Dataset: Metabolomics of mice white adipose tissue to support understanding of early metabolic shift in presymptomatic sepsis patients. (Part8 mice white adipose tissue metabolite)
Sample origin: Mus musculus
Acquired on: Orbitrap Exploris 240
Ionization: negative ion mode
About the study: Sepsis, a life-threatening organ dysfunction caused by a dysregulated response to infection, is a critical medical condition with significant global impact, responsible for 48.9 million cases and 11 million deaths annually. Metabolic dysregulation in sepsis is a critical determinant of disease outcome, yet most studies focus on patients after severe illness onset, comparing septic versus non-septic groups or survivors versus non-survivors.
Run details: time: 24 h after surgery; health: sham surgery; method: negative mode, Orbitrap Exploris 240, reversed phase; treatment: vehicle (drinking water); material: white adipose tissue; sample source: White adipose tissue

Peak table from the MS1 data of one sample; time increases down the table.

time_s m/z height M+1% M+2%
61 450.844 9.4e4 - -
61 564.827 8.9e4 - -
61 312.903 8.7e4 - -
61 305.909 7.2e4 - -
61 144.904 6.9e4 - -
61 275.906 6.7e4 - -
61 289.949 5.9e4 - -
61 276.876 5.7e4 - -
61 307.907 5.5e4 - -
61 274.879 5.4e4 - -
61 100.914 5.2e4 - -
61 102.989 4.9e4 - -
61 276.914 4.5e4 - -
61 102.911 4.5e4 - -
61 386.939 4.5e4 - -
61 580.801 4.4e4 - -
61 190.891 4.4e4 - -
61 305.872 4.1e4 - -
61 278.875 4.1e4 - -
61 110.943 4.1e4 - -
61 118.966 4.1e4 - -
61 161.926 3.9e4 - -
61 405.864 3.7e4 - -
61 157.863 3.7e4 - -
61 308.906 3.7e4 - -
61 276.897 3.6e4 - -
61 150.954 3.6e4 - -
62 136.872 2.3e5 - -
62 134.875 1.6e5 - -
62 180.862 1.2e5 - -
62 306.907 9.5e4 - -
62 117.936 5.1e4 - -
62 188.894 5.0e4 - -
62 138.869 4.9e4 - -
62 182.860 4.9e4 - -
62 154.933 4.7e4 - -
62 140.868 4.3e4 - -
62 149.937 3.6e4 - -
62 178.865 8.2e4 - -
63 625.187 1.4e5 - -
64 226.966 6.1e4 - -
65 258.916 1.1e5 - -
65 242.944 9.8e4 - -
65 327.010 2.4e5 - -
65 130.958 1.8e5 - -
65 342.984 1.3e5 - -
65 426.839 6.3e4 - -
65 299.919 3.7e4 - -
66 333.059 1.1e5 - -
66 356.999 4.9e4 - -
67 138.860 7.8e4 - -
67 199.795 1.8e5 - -
67 136.910 1.5e5 - -
67 162.830 1.2e5 - -
67 221.060 1.2e5 - -
67 203.074 9.4e4 - -
67 170.871 8.9e4 - -
68 131.046 2.4e5 - -
68 191.020 2.4e5 - -
68 218.817 2.2e5 - -
68 203.087 2.0e5 - -
68 201.071 2.0e5 - -
68 193.035 1.7e5 - -
68 191.995 1.4e5 - -
68 384.037 1.1e5 - -
68 87.009 1.0e5 - -
68 273.001 9.8e4 - -
68 159.860 9.4e4 - -
68 159.854 9.0e4 - -
69 203.844 2.0e5 - -
69 241.758 1.9e5 - -
69 177.845 1.8e5 - -
69 147.030 1.6e5 - -
69 220.814 1.5e5 - -
69 79.958 1.3e5 - -
69 157.863 1.2e5 - -
69 211.831 1.0e5 - -
69 223.932 7.7e4 - -
69 180.813 2.3e5 - -
69 300.049 1.8e5 - -
69 179.842 1.5e5 - -
69 269.938 1.4e5 - -
70 237.847 2.4e5 - -
70 259.816 2.1e5 - -
70 96.960 1.5e5 - -
70 129.867 7.3e4 - -
70 108.013 6.3e4 - -
70 256.822 5.4e4 - -
70 219.845 1.4e5 - -
70 196.029 1.1e5 - -
70 449.109 9.4e4 - -
71 170.833 2.4e5 - -
71 168.836 1.8e5 - -
71 127.051 1.8e5 - -
71 172.830 1.6e5 - -
71 225.898 1.6e5 - -
71 135.902 1.6e5 - -
71 272.932 1.3e5 - -
71 221.842 1.2e5 - -
71 221.903 8.4e4 - -
71 285.990 8.0e4 - -
71 177.913 7.8e4 - -
71 243.027 6.6e4 - -
71 364.092 5.1e4 - -
71 137.899 5.1e4 - -
71 158.932 4.3e4 - -
72 183.848 2.5e5 - -
72 243.924 2.2e5 - -
72 244.913 2.1e5 - -
72 270.935 1.9e5 - -
72 191.855 1.8e5 - -
72 74.025 1.6e5 - -
72 185.845 1.6e5 - -
72 339.838 1.5e5 - -
72 207.947 1.4e5 - -
72 248.922 1.3e5 - -
72 185.866 1.0e5 - -
72 262.974 4.9e4 - -
72 155.874 2.6e5 - -
72 131.083 2.1e5 - -
72 186.934 1.7e5 - -
72 189.940 1.7e5 - -
72 157.872 1.6e5 - -
72 141.936 1.4e5 - -
72 175.072 1.2e5 - -
72 129.936 1.0e5 - -
72 402.165 9.4e4 - -
72 299.919 9.0e4 - -
72 381.111 8.6e4 - -
72 258.979 6.4e4 - -
72 124.991 6.1e4 - -
72 217.976 5.4e4 - -
72 85.947 4.8e4 - -
73 219.062 2.5e5 - -
73 102.056 2.0e5 - -
73 233.930 1.9e5 - -
73 286.974 1.7e5 - -
73 237.939 1.2e5 - -
73 292.073 1.0e5 - -
73 189.052 9.3e4 - -
73 142.944 7.6e4 - -
73 354.074 7.5e4 - -
73 240.974 6.5e4 - -
73 246.073 6.2e4 - -
73 171.041 5.3e4 - -
73 402.026 5.3e4 - -
73 205.035 5.0e4 - -
73 427.127 3.7e4 - -
74 228.799 2.7e5 - -
74 367.105 2.7e5 - -
74 300.040 2.6e5 - -
74 245.971 1.8e5 - -
74 205.014 1.7e5 - -
74 293.049 1.6e5 12 -
74 71.014 8.1e4 - -
74 205.083 6.9e4 - -
74 347.018 6.7e4 - -
74 113.024 6.6e4 - -
74 161.046 6.5e4 - -
74 101.024 5.9e4 - -
74 253.050 5.9e4 - -
74 152.996 5.4e4 - -
74 205.053 5.2e4 - -
74 346.011 4.5e4 - -
74 217.931 4.2e4 - -
74 203.021 3.9e4 - -
74 143.035 3.6e4 - -
74 262.769 1.2e5 - -
74 249.808 7.9e4 - -
74 270.911 7.8e4 - -
74 264.767 6.8e4 - -
74 272.908 4.3e4 - -
75 341.895 2.5e5 - -
75 256.772 1.5e5 - -
75 343.891 9.6e4 - -
75 279.797 6.5e4 - -
75 250.782 6.0e4 - -
75 297.776 3.8e4 - -
76 157.845 2.7e5 - -
76 201.802 1.6e5 - -
76 159.842 1.5e5 - -
76 247.810 1.4e5 - -
76 120.012 1.4e5 - -
76 209.908 9.6e4 - -
76 239.077 9.6e4 - -
76 307.915 7.3e4 - -
76 185.875 6.9e4 - -
76 365.939 5.2e4 - -
76 301.926 5.2e4 - -
76 149.046 4.0e4 - -
76 211.905 3.5e4 - -
76 267.944 2.1e5 8 30
76 194.103 1.8e5 - -
76 203.067 1.6e5 - -
76 353.070 1.2e5 - -
76 363.942 8.1e4 - -
76 323.060 7.3e4 - -
76 208.901 6.6e4 - -
76 248.871 6.0e4 - -
76 313.950 5.9e4 - -
76 260.089 5.8e4 - -
76 225.099 5.1e4 - -
76 327.966 4.8e4 - -
77 180.973 1.6e5 - -
77 143.884 4.6e4 - -
77 308.099 4.4e4 - -
77 162.077 3.8e4 - -
78 187.873 1.1e5 - -
78 179.842 6.9e4 - -
78 203.844 5.9e4 - -
78 233.078 5.8e4 - -
78 335.929 3.6e4 - -
78 165.844 1.2e5 - -
78 219.863 1.1e5 - -
78 129.867 1.0e5 - -
78 189.870 8.8e4 - -
78 238.858 8.0e4 - -
78 239.115 7.4e4 - -
78 123.878 6.8e4 - -
78 177.845 6.5e4 - -
78 213.873 5.9e4 - -
78 333.932 5.6e4 - -
78 240.855 5.3e4 - -
78 218.817 4.9e4 - -
78 220.814 4.8e4 - -
78 223.840 4.8e4 - -
78 228.846 4.5e4 - -
78 211.831 3.7e4 - -
79 237.934 2.3e5 - -
79 221.843 2.0e5 - -
79 244.142 8.2e4 - -
79 259.816 8.2e4 - -
79 277.904 8.1e4 - -
79 265.851 7.6e4 - -
79 247.963 7.6e4 - -
79 239.931 6.2e4 - -
79 271.915 6.1e4 - -
79 82.954 5.0e4 - -
79 267.848 4.8e4 - -
79 213.889 3.6e4 - -
80 255.822 2.6e5 - -
80 257.819 2.6e5 - -
80 380.924 2.4e5 - -
80 308.971 1.1e5 - -
80 356.973 5.4e4 - -
80 304.044 5.2e4 - -
80 310.968 3.8e4 - -
80 346.944 2.3e5 - -
80 220.083 2.2e5 7 -
80 382.921 1.9e5 13 32
80 345.864 1.8e5 - -
80 266.088 1.8e5 - -
80 347.860 1.7e5 - -
80 354.976 1.5e5 - -
80 365.005 1.3e5 - -
80 406.112 1.2e5 - -
80 119.035 1.1e5 - -
80 283.939 9.6e4 - -
80 110.985 9.6e4 - -
80 175.072 8.1e4 - -
80 274.919 7.9e4 - -
80 313.881 7.7e4 - -
80 284.947 6.5e4 - -
80 254.986 5.3e4 - -
80 230.151 4.9e4 - -
80 276.915 3.6e4 - -
80 307.892 3.5e4 - -
81 170.833 1.6e5 - -
81 168.836 1.0e5 - -
81 172.830 9.9e4 - -
81 290.172 4.9e4 - -
82 181.925 1.8e5 - -
82 110.976 1.4e5 - -
82 238.912 5.0e4 - -
82 174.829 4.5e4 - -
82 225.934 1.8e5 - -
82 157.037 1.2e5 - -
82 235.963 1.0e5 - -
82 161.004 9.9e4 - -
82 207.009 8.5e4 - -
82 335.888 6.8e4 - -
82 196.941 5.7e4 - -
82 227.931 5.3e4 - -
82 341.835 4.8e4 - -
82 481.818 4.4e4 - -
82 118.993 3.7e4 - -
83 172.868 2.3e5 - -
83 191.073 2.3e5 - -
83 189.088 1.2e5 - -
83 138.907 8.7e4 - -
83 349.868 8.7e4 17 -
83 92.920 6.4e4 - -
84 206.103 2.7e5 - -
84 136.910 2.6e5 - -
84 180.900 1.6e5 - -
84 146.082 1.5e5 - -
84 154.947 7.0e4 - -
84 182.897 5.6e4 - -
84 315.085 4.9e4 - -
84 246.955 4.5e4 - -
84 130.875 4.3e4 - -
84 174.865 4.3e4 - -
84 200.933 3.9e4 - -
84 256.955 1.1e5 - -
84 261.073 9.7e4 - -
84 153.900 4.3e4 - -
84 197.890 4.0e4 - -
85 254.976 5.8e4 - -
85 237.924 5.3e4 - -
85 402.199 4.6e4 - -
85 334.838 4.5e4 - -
86 197.808 2.5e5 - -
86 219.863 1.6e5 - -
86 255.822 1.6e5 - -
86 343.995 9.6e4 17 -
86 233.078 8.9e4 - -
86 333.932 8.5e4 - -
86 347.911 7.5e4 - -
86 165.844 5.9e4 - -
86 75.009 5.5e4 - -
86 335.929 5.0e4 - -
86 255.840 4.9e4 - -
86 253.843 4.8e4 - -
86 349.908 4.5e4 - -
86 229.892 3.8e4 - -
86 296.911 3.5e4 - -
87 297.955 5.6e4 - -
87 323.060 4.0e4 - -
87 209.067 3.6e4 - -
87 377.086 2.2e5 14 31
87 195.811 2.0e5 - -
87 465.974 1.7e5 18 60
87 455.102 1.3e5 12 -
87 161.045 1.2e5 - -
87 404.105 9.0e4 - -
87 476.003 8.2e4 - -
87 287.052 7.5e4 - -
87 486.032 6.7e4 - -
87 501.951 5.7e4 - -
87 503.948 5.4e4 - -
87 111.020 4.2e4 - -
87 429.997 3.7e4 - -
88 382.921 2.6e5 - -
88 380.924 2.6e5 - -
88 387.114 2.4e5 15 -
88 119.035 1.8e5 - -
88 266.088 1.8e5 - -
88 199.805 1.3e5 - -
88 259.986 1.3e5 - -
88 159.077 1.1e5 - -
88 101.024 8.2e4 - -
88 384.918 7.5e4 - -
88 348.941 7.1e4 - -
88 417.917 5.9e4 - -
88 160.062 5.6e4 - -
88 336.052 5.4e4 - -
88 219.099 5.2e4 - -
88 133.992 5.1e4 - -
88 179.056 4.7e4 - -
88 347.994 4.5e4 - -
88 342.952 3.6e4 - -
89 365.005 1.8e5 - -
89 249.957 7.1e4 - -
89 239.930 6.4e4 - -
89 138.860 4.9e4 - -
89 441.033 4.4e4 - -
91 565.048 2.5e5 19 -
91 189.870 7.5e4 - -
91 159.869 6.8e4 - -
91 143.884 5.2e4 - -
91 178.880 4.4e4 - -
91 141.912 3.8e4 - -
91 157.872 2.6e5 - -
91 163.847 2.1e5 - -
91 161.850 1.9e5 - -
91 445.053 1.8e5 - -
91 209.834 1.7e5 - -
91 229.874 1.6e5 - -
91 187.873 1.1e5 - -
91 238.875 1.1e5 - -
91 239.903 1.0e5 - -
91 123.902 9.6e4 - -
91 199.899 9.5e4 - -
91 228.846 9.0e4 - -
91 100.934 8.4e4 - -
91 148.879 7.4e4 - -
91 223.902 7.2e4 - -
91 123.878 6.7e4 - -
91 511.793 6.7e4 - -
91 153.913 6.6e4 - -
91 257.914 6.3e4 - -
91 133.907 6.2e4 - -
91 248.904 5.7e4 - -
91 213.873 5.7e4 - -
91 230.843 5.5e4 - -
91 274.859 5.0e4 - -
91 173.926 4.9e4 - -
91 240.872 4.7e4 - -
91 91.912 4.0e4 - -
91 220.909 4.0e4 - -
